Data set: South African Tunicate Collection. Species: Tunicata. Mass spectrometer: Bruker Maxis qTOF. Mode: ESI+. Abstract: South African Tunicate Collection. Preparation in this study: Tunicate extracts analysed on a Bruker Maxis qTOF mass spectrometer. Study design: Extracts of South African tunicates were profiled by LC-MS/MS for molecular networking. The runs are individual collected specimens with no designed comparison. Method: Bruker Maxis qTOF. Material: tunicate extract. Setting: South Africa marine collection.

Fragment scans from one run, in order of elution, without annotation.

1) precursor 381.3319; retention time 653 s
         m/z    rel. int.
    113.0848           48
    253.2556           44
    341.1280           63
    379.1811           43
    379.2523           31
    379.3009           40
    379.3383           31
    381.3351          999

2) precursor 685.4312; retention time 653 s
         m/z    rel. int.
    147.0785          115
    159.0828          132
    187.0731          139
    215.0698          112
    216.1372          214
    218.1558          129
    223.0952          144
    245.1422          144
    246.1137          156
    251.0979          173
    252.1627          234
    266.2775          112
    269.1006          202
    290.1455          224
    308.1555          412
    309.1669          144
    325.1660          180
    335.2192          124
    364.2007          139
    437.2919          200
    497.3137          219
    516.3380          197
    576.3578          163
    609.4327          154
    628.4620          127
    682.5641          124
    683.4326          210
    685.4388          999

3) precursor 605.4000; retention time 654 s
         m/z    rel. int.
    142.9401           21
    147.1229           23
    151.0777           42
    161.0572           18
    179.0703           50
    181.0799           21
    197.0813           19
    225.0771           99
    226.0792           36
    227.0742           25
    234.1476           17
    302.2881           24
    318.3465           23
    320.2584           27
    321.1334           81
    381.1464           33
    411.3243           23
    433.2642           21
    493.2753          124
    494.2800           26
    545.3834           27
    546.3842           38
    549.3475           22
    550.3466           19
    602.3581           19
    602.4728           40
    603.4417           54
    605.4036          999

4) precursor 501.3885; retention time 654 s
         m/z    rel. int.
    143.0910           86
    169.0520           77
    188.0632           82
    249.1293           68
    281.0359          117
    333.1589           53
    499.3329           64
    499.3704           57
    499.4010           75
    501.3929          999

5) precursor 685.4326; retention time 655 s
         m/z    rel. int.
    105.0581          127
    145.0700          129
    150.0910          105
    233.0856          114
    244.1338          114
    251.0919          284
    262.1398          177
    272.1252          125
    290.1350          129
    305.1677          125
    308.1500          590
    325.2799          190
    327.3334          155
    386.1884          127
    433.2445          164
    441.3418          146
    497.2987          175
    516.3266          520
    517.3360          225
    575.3171          146
    576.3519          149
    626.4339          138
    628.4556          210
    668.9411          127
    682.5579          201
    683.4517          133
    683.4931          186
    685.4357          999

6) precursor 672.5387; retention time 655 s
         m/z    rel. int.
    177.1190          247
    194.1358          236
    199.0933          290
    237.1044          516
    249.1490          306
    250.1490          322
    262.2440          317
    269.0979          263
    273.2205          263
    326.1628          301
    379.2495          220
    507.9624          306
    529.3730          414
    610.4582          236
    655.5099          317
    656.5363          220
    669.4378          226
    669.4942          360
    670.4562          333
    671.0386          226
    672.5380          999

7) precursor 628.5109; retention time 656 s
         m/z    rel. int.
    167.0386          313
    177.1143          189
    281.0573          214
    307.1514          412
    365.1261          204
    485.3412          919
    545.3893          303
    547.3572          194
    611.4842          616
    612.4948          338
    624.6391          383
    625.3917          318
    625.4402          462
    625.6179          194
    626.3885          199
    628.5094          999

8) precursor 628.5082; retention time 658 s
         m/z    rel. int.
    109.0971          474
    165.0945          383
    207.0721          575
    209.1206          616
    353.3095          404
    485.3460          969
    559.0147          676
    612.4991          656
    613.4699          394
    625.3101          394
    625.3878          605
    625.5588          444
    626.5253          394
    626.6395          737
    628.5088          999

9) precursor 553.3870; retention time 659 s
         m/z    rel. int.
    183.1159           54
    183.1832           48
    210.1934           32
    270.2750           73
    282.2720           57
    284.2956           32
    296.2931           42
    298.3144           68
    311.2929           91
    397.3135           72
    430.1207           44
    521.4182           32
    533.2647           31
    534.4941           33
    536.4807           45
    537.5096           42
    550.3926           36
    550.4336           42
    550.5240           85
    550.6229           80
    551.3734           80
    551.4386           63
    551.6306          103
    553.3901          999

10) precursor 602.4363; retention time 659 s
         m/z    rel. int.
    133.0658          163
    151.0743          102
    161.0593          359
    179.0711          260
    180.0757           89
    189.0560          163
    197.0834          174
    207.0653          647
    208.0683           56
    225.0772          792
    226.0790           62
    249.1078           61
    281.1393          122
    299.1482           84
    321.1304          109
    381.1507           58
    411.2717          272
    433.2555          349
    434.2654           68
    488.3047          108
    490.3155          236
    491.3156           79
    493.2755          183
    523.3952           68
    545.3795          356
    546.3930           66
    600.4240          238
    602.4380          999

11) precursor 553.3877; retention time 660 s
         m/z    rel. int.
    111.1232           19
    165.0866           23
    210.1589           21
    283.2684           39
    284.2924           21
    285.2467           19
    298.3128           20
    311.2970           43
    319.1881           28
    369.2116           19
    385.2114           22
    412.3091           28
    413.3840           27
    485.8093           19
    511.3009           28
    515.3863           25
    524.8876           29
    535.4361           40
    550.3840           30
    550.4885           25
    550.6273           31
    551.2992           22
    551.3658           95
    551.5140           46
    551.6240           58
    553.3900          999

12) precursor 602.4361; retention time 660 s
         m/z    rel. int.
    133.0635          143
    135.0842           61
    161.0593          268
    179.0734          149
    189.0549          117
    207.0664          351
    208.0637           64
    225.0755          505
    226.0795           56
    227.0893           55
    281.1390          187
    311.9316           60
    321.1282           99
    378.1865           58
    393.2515           77
    411.2770           58
    433.1991           56
    433.2552          343
    488.2971           97
    489.3178          103
    490.3145          164
    491.3222          124
    493.2802          176
    494.2762           90
    523.4145           71
    545.3827          228
    600.4232          378
    602.4389          999

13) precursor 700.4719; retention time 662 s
         m/z    rel. int.
    155.1144           61
    228.1398           94
    236.2456           79
    239.0509           57
    246.1509           49
    247.0954           49
    256.1421          135
    274.1460          108
    292.1506           91
    293.1537           94
    302.1378          127
    320.1502          174
    376.2060           69
    383.3871           61
    391.2204           44
    416.2070          102
    420.2335           58
    431.2514           55
    528.3271          125
    529.3268           72
    588.3401           77
    589.3374           63
    595.3417           54
    640.4560          198
    641.4590           98
    697.5034           55
    698.4844           80
    700.4758          999

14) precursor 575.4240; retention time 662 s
         m/z    rel. int.
    215.0609           93
    262.1049           67
    292.1970           66
    337.0959           55
    428.0543           72
    467.3805           93
    559.4380           98
    572.4081           91
    572.5293           60
    573.4260          158
    575.4294          999

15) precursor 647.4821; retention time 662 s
         m/z    rel. int.
    123.8401           97
    142.0608           67
    200.0777           91
    285.2629           98
    337.1023          176
    609.4028           90
    644.4185           65
    644.4866          189
    644.5814           55
    645.1500           82
    645.4788          247
    647.4872          999

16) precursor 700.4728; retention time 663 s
         m/z    rel. int.
    165.0587           58
    175.0795           31
    184.0733           40
    216.1003           32
    228.1389           34
    246.1462           96
    247.1546           48
    256.1340          131
    274.1443          102
    275.1480           46
    284.1327           47
    293.1641           37
    302.1379          152
    303.1428           34
    317.1757           50
    320.1487          349
    321.1554           34
    416.2028           75
    472.2716           68
    528.3240          190
    529.3335          100
    530.3353           40
    584.3942           54
    588.3484          122
    640.4503          264
    641.4541          111
    642.4583           56
    700.4730          999

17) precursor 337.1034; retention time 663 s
         m/z    rel. int.
    198.1803           83
    266.0970           57
    277.2187           72
    319.3034          146
    335.1815          112
    335.2163          132
    335.2556          100
    335.2953          147
    337.1061          999

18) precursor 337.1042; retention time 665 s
         m/z    rel. int.
    291.1600           32
    293.1754           71
    300.8825           56
    334.1715           50
    335.1307           34
    335.1853           75
    335.2191           32
    335.3298           68
    337.1036          999

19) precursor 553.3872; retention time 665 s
         m/z    rel. int.
    100.0774           85
    161.0708           85
    184.0703           72
    251.1981           79
    270.2774           63
    283.2747           89
    311.2932           76
    337.3034           86
    359.0170           82
    487.8016           76
    506.4841           65
    513.3962           82
    532.4755           59
    535.4388          210
    536.4437           80
    550.4728          108
    550.6236           96
    551.2896           59
    551.3754          597
    553.3918          999

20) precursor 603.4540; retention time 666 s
         m/z    rel. int.
    127.0345           72
    163.0771           57
    207.0918           64
    225.0748          140
    333.1781           76
    337.0986           50
    348.2158           55
    382.4423           71
    414.3921           76
    488.2895           52
    493.2636           55
    520.3539           95
    600.4256          105
    600.5317           61
    601.4489          377
    603.4597          999

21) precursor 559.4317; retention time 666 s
         m/z    rel. int.
    125.1363           82
    515.3297           61
    515.8453           64
    556.3784          142
    556.5423           73
    557.3555           64
    557.3924          138
    557.4359          183
    559.4334          999

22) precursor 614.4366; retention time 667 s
         m/z    rel. int.
    138.0708           50
    147.1164           42
    153.1736           59
    170.0312           52
    239.0831           39
    266.1424           53
    295.2768           32
    296.2945           73
    353.1646           47
    372.1791           66
    390.1884          141
    391.1833           82
    425.2778           41
    428.2294           50
    429.2482           36
    446.2522           49
    447.2743           42
    502.3123          260
    503.3221          104
    550.4195           50
    577.4381           49
    599.4238           37
    611.4804           66
    611.5743           37
    612.4102           34
    612.5585           61
    612.9004           53
    614.4384          999

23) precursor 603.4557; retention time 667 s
         m/z    rel. int.
    103.0638           68
    177.0960           45
    205.0054           70
    325.2207           62
    337.1699           47
    337.2390           45
    348.2178           45
    455.3330           50
    561.3718           52
    588.4595           70
    600.3956          119
    600.4442           49
    600.5378           45
    601.4464          296
    601.5690           47
    603.4598          999

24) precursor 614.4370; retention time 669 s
         m/z    rel. int.
    122.1023           18
    139.1128           20
    141.1280           18
    142.9412           20
    204.1458           18
    372.1753           39
    373.1748           21
    383.3321           17
    390.1869          146
    391.1943           38
    421.7640           18
    429.2501           23
    446.2553           30
    448.2501           21
    502.3135          366
    503.3177          128
    503.4938           18
    504.3233           25
    559.3945           22
    584.3444           20
    602.3118           19
    610.4413           20
    611.4192           25
    611.4673           21
    612.4460           29
    612.4851           23
    612.5869           25
    614.4397          999

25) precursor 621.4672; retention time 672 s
         m/z    rel. int.
    109.0973           46
    163.0862           58
    181.0525           51
    191.1463           81
    207.0615           58
    253.0655          197
    254.0749           66
    303.2114           79
    311.2954           70
    337.1017           98
    337.2327          127
    338.2467           74
    340.3557           79
    369.3200           79
    393.2523           97
    580.4045           59
    597.4160           46
    618.3954           47
    618.4553           79
    619.3052           52
    619.4168          303
    619.5383           50
    621.4670          999

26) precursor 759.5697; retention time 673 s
         m/z    rel. int.
    123.1144           12
    147.1272           11
    164.0154           10
    184.0744           99
    185.0750           10
    209.0770           10
    217.1186           21
    259.1223           16
    268.3006           17
    325.8591           16
    423.1967           40
    478.2800           12
    500.3965           15
    505.3261           15
    517.3169           22
    518.3182           25
    519.4238           15
    535.3241           88
    536.3243           25
    646.2922           12
    647.4474          235
    648.4518          109
    649.4598           25
    712.5607           12
    756.4783           11
    756.5192           17
    757.4753           25
    759.5707          999

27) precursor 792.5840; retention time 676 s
         m/z    rel. int.
    184.0734          999
    186.0779           47
    188.0988           73
    277.1163           66
    308.2512           69
    586.5538           70
    651.5446           48
    788.5071           48
    789.5302          120
    789.6923           44
    790.5952           51
    792.5942          342

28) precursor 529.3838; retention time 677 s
         m/z    rel. int.
    129.0697           43
    225.1515           51
    286.3088           50
    288.8155           50
    485.8138           32
    527.3952           92
    529.3860          999

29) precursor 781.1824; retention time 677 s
         m/z    rel. int.
     73.0925           85
    168.0792           66
    184.0745          999
    223.0625          137
    227.2093           80
    276.1535           92
    282.0507           66
    283.0520          120
    285.0151           72
    297.0758          107
    333.1716          157
    337.1024          491
    338.1122           79
    338.7332           77
    361.0133          107
    371.0956           61
    372.1040           70
    373.1022          146
    391.1288           88
    431.0826          110
    448.1096           62
    469.3300           83
    777.5745          108
    778.5671          130
    778.6462           72
    779.4912           74
    779.6311          181
    781.1892          641

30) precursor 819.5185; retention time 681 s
         m/z    rel. int.
    107.0839           68
    173.0869           67
    184.0735          287
    235.0521           87
    259.0968           93
    265.1096           99
    277.1085          111
    305.1015          152
    305.1773          113
    323.1140          228
    336.1612           76
    374.2601           77
    379.1939          144
    390.2364          110
    479.3931           74
    509.3722           74
    645.4227           81
    657.6117           86
    699.4869          129
    704.4243           84
    756.5452           71
    759.4963           97
    760.5036          148
    761.5077           79
    816.5547          216
    817.5650          107
    817.6404           89
    819.5242          999
